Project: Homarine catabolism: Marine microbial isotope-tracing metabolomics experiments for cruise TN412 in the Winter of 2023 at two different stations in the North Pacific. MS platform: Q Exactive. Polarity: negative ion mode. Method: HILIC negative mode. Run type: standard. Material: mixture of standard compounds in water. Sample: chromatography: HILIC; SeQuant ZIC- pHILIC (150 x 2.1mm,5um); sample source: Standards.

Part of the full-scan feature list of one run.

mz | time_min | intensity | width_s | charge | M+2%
116.034 | 17.19 | 4.4e4 | 18 | - | -
71.013 | 17.21 | 4.1e4 | 14 | - | -
61.004 | 17.22 | 6.8e4 | 24 | - | -
118.926 | 17.22 | 5.6e4 | 81 | - | -
261.913 | 17.24 | 4.7e4 | 20 | - | -
102.055 | 17.26 | 6.1e4 | 14 | - | -
222.930 | 17.26 | 5.6e4 | 136 | - | -
117.928 | 17.27 | 1.8e5 | 76 | - | -
114.933 | 17.29 | 7.4e4 | 74 | - | -
207.088 | 17.29 | 4.3e4 | 7 | - | -
117.019 | 17.30 | 5.7e4 | 25 | - | -
193.973 | 17.30 | 4.5e4 | 14 | - | -
107.049 | 17.30 | 4.5e4 | 13 | - | -
188.094 | 17.30 | 4.4e4 | 10 | - | -
99.925 | 17.32 | 7.0e4 | 32 | - | -
177.041 | 17.32 | 5.2e4 | 28 | - | -
132.019 | 17.33 | 4.5e4 | 9 | - | -
190.918 | 17.35 | 3.9e4 | 19 | - | -
212.018 | 17.38 | 4.9e4 | 43 | - | -
198.956 | 17.41 | 6.1e4 | 104 | - | -
96.976 | 17.41 | 3.9e4 | 42 | - | -
172.976 | 17.43 | 1.1e5 | 225 | - | -
148.112 | 17.43 | 4.7e4 | 63 | - | -
157.011 | 17.43 | 4.1e4 | 11 | - | -
137.054 | 17.47 | 4.9e4 | 34 | - | -
112.051 | 17.47 | 4.1e4 | 9 | - | -
107.037 | 17.49 | 7.3e4 | 53 | - | -
241.923 | 17.49 | 4.7e4 | 20 | - | -
85.040 | 17.49 | 4.6e4 | 22 | - | -
117.019 | 17.53 | 6.5e4 | 18 | - | -
197.083 | 17.53 | 4.2e4 | 9 | - | -
108.044 | 17.58 | 4.2e4 | 29 | - | -
213.074 | 17.61 | 1.6e5 | 19 | - | -
61.027 | 17.61 | 6.4e4 | 14 | - | -
185.046 | 17.63 | 4.2e4 | 8 | - | -
194.905 | 17.64 | 1.1e5 | 18 | - | -
115.050 | 17.64 | 4.0e4 | 5 | - | -
211.912 | 17.66 | 4.8e4 | 10 | - | -
87.019 | 17.66 | 4.4e4 | 32 | - | -
239.105 | 17.67 | 4.7e4 | 12 | - | -
211.073 | 17.67 | 4.2e4 | 7 | - | -
129.030 | 17.69 | 4.9e4 | 27 | - | -
147.067 | 17.70 | 2.8e5 | 44 | - | -
115.029 | 17.70 | 8.3e4 | 11 | - | -
147.056 | 17.70 | 5.2e4 | 17 | - | -
166.952 | 17.70 | 5.0e4 | 21 | - | -
203.057 | 17.70 | 5.0e4 | 7 | - | -
92.013 | 17.70 | 4.2e4 | 7 | - | -
146.046 | 17.70 | 4.0e4 | 8 | - | -
219.088 | 17.70 | 4.0e4 | 5 | - | -
107.024 | 17.72 | 3.4e5 | 42 | - | -
249.970 | 17.72 | 4.7e4 | 25 | - | -
168.077 | 17.73 | 4.4e4 | 14 | - | -
117.020 | 17.75 | 7.8e4 | 15 | - | -
243.100 | 17.75 | 6.0e4 | 24 | - | -
61.036 | 17.77 | 7.8e4 | 61 | - | -
174.974 | 17.77 | 4.1e4 | 33 | - | -
107.049 | 17.78 | 4.5e4 | 19 | - | -
61.017 | 17.84 | 3.3e5 | 13 | - | -
190.062 | 17.84 | 4.3e4 | 20 | - | -
119.048 | 17.86 | 4.5e4 | 17 | - | -
116.034 | 17.86 | 4.4e4 | 33 | - | -
212.236 | 17.86 | 3.9e4 | 20 | - | -
137.940 | 17.87 | 1.9e5 | 57 | - | -
107.037 | 17.87 | 6.5e4 | 10 | - | -
172.051 | 17.87 | 6.4e4 | 13 | - | -
264.943 | 17.89 | 4.1e4 | 14 | - | -
271.901 | 17.89 | 3.9e4 | 8 | - | -
61.017 | 17.92 | 2.9e5 | 20 | - | -
117.020 | 17.92 | 8.6e4 | 8 | - | -
242.105 | 17.92 | 4.6e4 | 14 | - | -
170.047 | 17.92 | 4.2e4 | 21 | - | -
237.089 | 17.92 | 3.9e4 | 13 | - | -
264.911 | 17.95 | 4.4e4 | 7 | - | -
137.071 | 17.95 | 4.1e4 | 15 | - | -
61.004 | 17.98 | 4.3e4 | 11 | - | -
61.001 | 18.00 | 3.4e5 | 8 | - | -
117.019 | 18.00 | 7.6e4 | 7 | - | -
214.081 | 18.01 | 1.5e5 | 6 | - | -
225.089 | 18.01 | 9.0e4 | 19 | - | -
76.003 | 18.01 | 6.4e4 | 8 | - | -
188.954 | 18.01 | 5.7e4 | 30 | - | -
232.084 | 18.01 | 5.1e4 | 11 | - | -
141.066 | 18.01 | 4.9e4 | 7 | - | -
211.073 | 18.01 | 4.9e4 | 14 | - | -
132.039 | 18.01 | 4.4e4 | 4 | - | -
167.057 | 18.01 | 4.2e4 | 42 | - | -
207.088 | 18.01 | 3.9e4 | 6 | - | -
61.027 | 18.03 | 7.1e4 | 37 | - | -
250.922 | 18.03 | 5.0e4 | 12 | - | -
128.034 | 18.03 | 4.0e4 | 21 | - | -
61.017 | 18.06 | 3.5e5 | 4 | - | -
190.974 | 18.06 | 2.9e5 | 503 | - | -
211.912 | 18.06 | 5.3e4 | 27 | - | -
93.028 | 18.06 | 4.2e4 | 17 | - | -
215.068 | 18.06 | 4.0e4 | 41 | - | -
61.115 | 18.07 | 1.6e5 | 36 | - | -
125.071 | 18.07 | 5.2e4 | 27 | - | -
310.898 | 18.07 | 3.9e4 | 8 | - | -
174.042 | 18.11 | 4.3e4 | 11 | - | -
